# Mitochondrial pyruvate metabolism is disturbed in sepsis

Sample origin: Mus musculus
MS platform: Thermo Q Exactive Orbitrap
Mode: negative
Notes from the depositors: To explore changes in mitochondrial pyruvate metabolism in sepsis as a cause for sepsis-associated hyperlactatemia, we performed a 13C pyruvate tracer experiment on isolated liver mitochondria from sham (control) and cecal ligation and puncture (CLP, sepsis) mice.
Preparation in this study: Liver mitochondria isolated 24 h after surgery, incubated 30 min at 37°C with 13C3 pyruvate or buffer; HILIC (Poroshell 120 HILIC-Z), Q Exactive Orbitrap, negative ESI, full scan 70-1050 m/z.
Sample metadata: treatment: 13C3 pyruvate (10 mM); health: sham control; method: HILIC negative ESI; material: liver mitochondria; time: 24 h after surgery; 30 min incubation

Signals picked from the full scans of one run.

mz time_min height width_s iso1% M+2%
718.313 33.74 8.2e5 33 37 -
147.030 33.76 4.8e5 4 - -
130.944 33.77 1.4e7 6 - -
452.384 33.77 6.6e5 33 - -
346.284 33.78 9.6e5 16 - -
147.030 33.80 4.7e5 7 - -
332.269 33.82 6.6e5 14 - -
564.474 33.83 6.2e5 36 - -
492.404 33.84 7.1e5 20 31 -
99.009 33.84 6.9e5 4 - -
130.944 33.86 1.3e7 6 - -
212.069 33.86 5.8e5 13 - -
762.532 33.87 8.3e5 25 - -
405.302 33.88 1.1e7 290 - -
793.499 33.88 3.2e6 22 49 16
769.500 33.89 6.0e6 20 48 13
808.510 33.89 6.2e5 30 58 -
528.474 33.94 2.1e6 54 - -
346.284 33.94 7.1e5 14 - -
695.464 33.94 4.6e5 31 49 -
147.030 33.97 4.9e5 5 - -
529.477 33.99 6.8e5 54 22 -
468.452 33.99 5.5e5 48 - -
85.029 34.02 7.8e5 3 - -
408.346 34.04 5.1e5 17 - -
297.278 34.07 5.0e5 20 - -
212.070 34.09 5.8e5 23 - -
554.346 34.10 5.4e6 39 29 -
145.014 34.11 5.8e5 36 - -
141.017 34.13 1.1e7 3 - -
202.108 34.14 7.7e5 46 - -
147.030 34.14 4.9e5 10 - -
578.490 34.20 1.4e6 36 40 -
480.308 34.21 5.4e5 32 - -
108.996 34.23 2.4e6 47 - -
161.045 34.24 5.4e6 1090 - -
129.019 34.25 7.1e5 10 - -
169.017 34.28 1.7e6 38 - -
147.030 34.28 5.1e5 5 - -
117.056 34.32 9.3e5 40 - -
171.066 34.32 5.0e5 42 - -
212.080 34.33 4.7e5 9 - -
214.180 34.34 1.3e6 49 - -
87.045 34.38 1.5e7 3 - -
100.933 34.38 6.7e6 79 - -
96.960 34.38 1.1e6 38 - -
174.113 34.38 4.8e5 36 - -
130.944 34.42 1.0e7 2 - -
308.146 34.42 4.9e5 25 - -
186.973 34.42 4.7e5 22 - -
147.030 34.42 5.1e5 9 - -
161.045 34.43 5.1e6 20 - -
94.980 34.43 6.6e5 28 - -
210.999 34.43 6.0e5 46 - -
116.928 34.48 4.9e6 41 - -
99.009 34.48 8.4e5 81 - -
302.232 34.48 5.0e5 39 - -
113.022 34.49 4.0e6 19 3 -
155.001 34.49 1.8e6 24 - -
185.043 34.49 1.1e6 24 - -
169.012 34.49 7.9e5 22 - -
172.957 34.49 4.6e5 16 - -
141.014 34.50 4.8e5 10 - -
318.226 34.50 4.7e5 49 21 -
204.970 34.50 4.7e5 11 - -
181.009 34.54 2.6e6 17 5 -
99.006 34.54 1.3e6 23 - -
127.001 34.55 1.1e7 12 - -
235.017 34.55 7.5e5 9 - -
183.027 34.55 5.9e5 21 - -
166.993 34.56 4.9e5 13 - -
169.048 34.57 3.5e6 28 7 -
317.018 34.57 7.7e5 8 - -
246.980 34.58 8.8e5 9 - -
277.027 34.59 1.6e6 11 - -
303.003 34.59 1.3e6 9 - -
248.996 34.59 1.1e6 10 - -
157.012 34.59 5.7e5 25 - -
127.001 34.60 1.1e7 24 3 1
263.011 34.60 5.1e6 13 7 -
330.998 34.60 1.5e6 10 9 -
116.972 34.60 8.5e5 21 - -
385.006 34.60 5.9e5 9 - -
413.001 34.61 7.0e5 9 - -
359.029 34.61 5.3e5 11 - -
251.050 34.62 1.2e6 20 - -
333.052 34.64 9.5e5 14 - -
345.013 34.65 4.7e6 7 - -
209.004 34.65 2.7e6 23 - -
427.017 34.65 2.1e6 12 12 -
455.012 34.65 1.3e6 15 14 -
567.027 34.65 7.8e5 12 18 -
415.055 34.65 6.3e5 12 - -
469.028 34.66 5.7e6 14 - -
291.006 34.66 4.5e6 18 8 -
373.008 34.66 2.8e6 16 11 -
485.023 34.66 9.8e5 12 - -
509.021 34.66 6.5e5 12 21 -
649.029 34.66 4.7e5 10 - -
551.031 34.67 2.1e6 14 18 -
537.016 34.67 7.5e5 14 16 -
401.128 34.68 7.4e5 2 - -
715.036 34.68 4.7e5 12 - -
387.024 34.68 1.2e7 16 12 2
470.031 34.68 7.2e5 14 - -
142.020 34.70 6.5e6 28 - -
161.045 34.70 4.9e6 4 - -
127.996 34.71 4.9e5 25 - -
633.034 34.72 9.9e5 13 - -
161.045 34.74 5.1e6 9 - -
87.045 34.78 1.1e7 8 - -
115.921 34.79 1.4e7 3 - -
320.995 34.88 5.7e5 20 - -
87.045 34.91 9.8e6 9 - -
462.088 34.93 1.1e6 19 - -
365.029 34.94 1.7e6 17 11 15
447.033 34.94 7.5e5 21 - -
141.020 34.94 7.2e5 6 - -
130.944 34.96 7.9e6 10 - -
202.028 34.96 1.2e6 22 8 -
284.027 34.96 5.4e5 16 25 -
283.027 34.97 4.9e6 20 5 15
202.026 34.97 2.4e6 21 4 -
156.991 34.97 2.0e6 46 - -
141.020 34.99 5.1e5 8 - -
87.045 35.01 9.0e6 3 - -
269.012 35.01 7.0e5 20 - -
399.978 35.02 6.5e5 87 - -
203.022 35.03 2.8e6 22 - -
359.012 35.09 5.6e5 20 - -
130.944 35.10 7.5e6 33 - -
161.045 35.10 5.6e6 14 - -
116.928 35.10 3.9e6 11 - -
187.009 35.10 1.4e6 21 12 -
381.007 35.10 9.5e5 24 15 -
284.989 35.10 4.6e5 37 - -
299.004 35.11 4.0e6 34 9 -
173.104 35.11 4.7e5 35 - -
234.975 35.13 1.5e7 8 - -
236.970 35.13 5.7e6 9 - -
189.008 35.19 7.1e5 26 - -
115.920 35.23 1.2e7 4 - -
189.979 35.23 1.1e6 35 - -
374.990 35.23 7.5e5 27 - -
398.980 35.23 5.5e5 68 - -
235.998 35.25 1.5e6 24 - -
161.045 35.27 5.2e6 16 - -
263.992 35.27 4.6e6 26 7 -
202.987 35.27 2.2e6 41 6 -
314.977 35.27 1.0e6 31 - -
291.987 35.27 9.5e5 26 - -
220.995 35.27 7.0e5 33 - -
233.978 35.30 7.0e5 32 25 -
249.977 35.31 3.0e6 28 6 -
221.982 35.32 2.9e6 28 - -
207.967 35.32 1.7e6 27 - -
230.979 35.32 7.5e5 29 - -
231.978 35.33 8.9e5 32 16 30
392.963 35.33 8.2e5 40 - -
218.959 35.33 6.1e5 30 - -
232.974 35.34 1.1e7 32 2 1
158.939 35.34 5.0e6 45 - -
116.928 35.34 4.0e6 11 - -
201.957 35.34 4.6e5 32 - -
393.961 35.42 1.2e6 56 - -
113.024 35.49 2.1e6 77 - -
161.045 35.51 4.7e6 19 - -
130.944 35.57 6.1e6 5 - -
236.970 35.62 9.7e6 42 - -
116.928 35.62 4.9e6 17 - -
100.933 35.69 4.3e6 11 - -
87.045 35.70 6.2e6 12 - -
113.024 35.71 1.8e6 7 - -
130.944 35.79 6.4e6 12 - -
116.928 35.80 5.4e6 10 - -
115.921 35.84 1.3e7 3 - -
235.969 35.84 6.1e5 3 - -
141.015 35.84 5.1e5 3 - -
87.045 35.85 5.8e6 40 - -
158.939 35.85 3.2e6 7 - -
116.928 35.86 5.8e6 4 - -
100.933 35.86 4.2e6 40 - -
113.024 35.86 1.8e6 3 - -
130.944 35.89 6.1e6 6 - -
116.928 35.91 6.2e6 4 - -
130.944 35.94 5.9e6 3 - -
116.928 36.02 7.1e6 6 - -
161.045 36.02 4.5e6 14 - -
113.024 36.02 2.0e6 13 - -
130.944 36.07 6.1e6 13 - -
161.045 36.15 4.1e6 19 - -
116.928 36.23 7.1e6 4 - -
116.928 36.31 7.7e6 3 - -
116.928 36.33 6.9e6 2 - -
130.944 36.36 5.9e6 7 - -
161.045 36.43 3.8e6 4 - -
116.928 36.46 7.1e6 3 - -
161.045 36.47 3.7e6 3 - -
116.928 36.48 7.9e6 3 - -
90.019 36.48 2.2e6 40 - -
115.921 36.50 1.4e7 6 - -
130.944 36.51 5.8e6 8 - -
119.035 36.52 1.5e6 53 6 -
141.017 36.57 1.3e7 2 - -
161.045 36.62 3.7e6 5 - -
141.017 36.66 1.5e7 4 - -
116.928 36.70 7.9e6 3 - -
115.921 36.71 1.2e7 4 - -
116.928 36.72 9.3e6 5 - -
130.944 36.72 6.1e6 8 - -
235.978 36.76 9.6e5 4 - -
141.017 36.84 1.3e7 2 - -
115.921 36.84 1.3e7 5 - -
116.928 36.85 8.8e6 7 - -
130.944 36.87 5.7e6 7 - -
235.978 36.91 8.6e5 2 - -
